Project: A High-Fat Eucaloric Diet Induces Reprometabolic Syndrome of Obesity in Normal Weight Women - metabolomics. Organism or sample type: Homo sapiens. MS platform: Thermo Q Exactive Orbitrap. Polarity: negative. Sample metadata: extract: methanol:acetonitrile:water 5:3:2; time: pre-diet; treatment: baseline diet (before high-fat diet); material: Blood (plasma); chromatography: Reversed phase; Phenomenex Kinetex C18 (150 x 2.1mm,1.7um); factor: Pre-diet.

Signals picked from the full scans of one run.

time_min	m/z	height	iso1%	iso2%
4.65	93.000	9.5e3	-	-
4.68	116.934	9.7e3	-	-
4.68	199.170	9.2e3	-	-
4.69	129.018	1.2e4	-	-
4.69	111.044	1.1e4	-	-
4.69	188.887	9.8e3	-	-
4.70	203.067	9.3e3	-	-
4.71	86.006	1.2e4	-	-
4.71	151.025	1.1e4	-	-
4.71	75.018	1.1e4	-	-
4.71	105.029	9.4e3	-	-
4.71	133.013	9.4e3	-	-
4.72	116.961	1.7e4	-	-
4.72	277.996	1.1e4	-	-
4.73	131.035	1.9e4	-	-
4.73	172.964	1.4e4	-	-
4.73	169.086	1.1e4	-	-
4.73	197.067	1.1e4	-	-
4.73	165.077	9.6e3	-	-
4.73	149.054	9.6e3	-	-
4.73	139.943	9.4e3	-	-
4.73	150.889	9.4e3	-	-
4.73	146.071	8.8e3	-	-
4.73	256.919	1.2e4	-	-
4.73	236.971	9.5e3	-	-
4.74	214.939	1.1e4	-	-
4.74	200.067	1.0e4	-	-
4.74	168.910	9.2e3	-	-
4.75	90.026	8.8e3	-	-
4.77	155.009	1.3e4	-	-
4.77	112.022	1.3e4	-	-
4.77	128.009	1.1e4	-	-
4.77	201.904	1.1e4	-	-
4.77	210.921	1.0e4	-	-
4.77	88.039	1.0e4	-	-
4.77	151.014	9.8e3	-	-
4.77	101.932	9.1e3	-	-
4.78	155.056	9.6e3	-	-
4.78	142.995	9.3e3	-	-
4.79	117.931	1.0e4	-	-
4.80	131.035	2.0e4	-	-
4.80	172.965	1.3e4	-	-
4.80	192.041	9.4e3	-	-
4.81	207.052	1.2e4	-	-
4.81	156.029	1.0e4	-	-
4.82	116.924	3.8e4	-	-
4.82	115.002	1.5e4	-	-
4.82	214.948	1.0e4	-	-
4.82	105.029	1.0e4	-	-
4.82	199.919	9.0e3	-	-
4.83	234.932	1.0e4	-	-
4.84	262.853	1.2e4	-	-
4.85	131.035	1.7e4	-	-
4.86	169.908	1.1e4	-	-
4.86	241.945	1.2e4	-	-
4.86	254.865	9.2e3	-	-
4.88	88.039	9.8e3	-	-
4.88	133.013	9.0e3	-	-
4.89	116.924	3.6e4	-	-
4.89	131.035	1.7e4	-	-
4.89	128.003	1.0e4	-	-
4.89	172.965	1.3e4	-	-
4.89	122.966	9.6e3	-	-
4.89	144.974	9.2e3	-	-
4.89	256.959	8.9e3	-	-
4.90	115.002	1.5e4	-	-
4.93	238.954	9.8e3	-	-
4.93	116.934	9.5e3	-	-
4.94	172.965	1.4e4	-	-
4.94	234.933	9.6e3	-	-
4.94	134.071	9.6e3	-	-
4.95	131.035	1.5e4	-	-
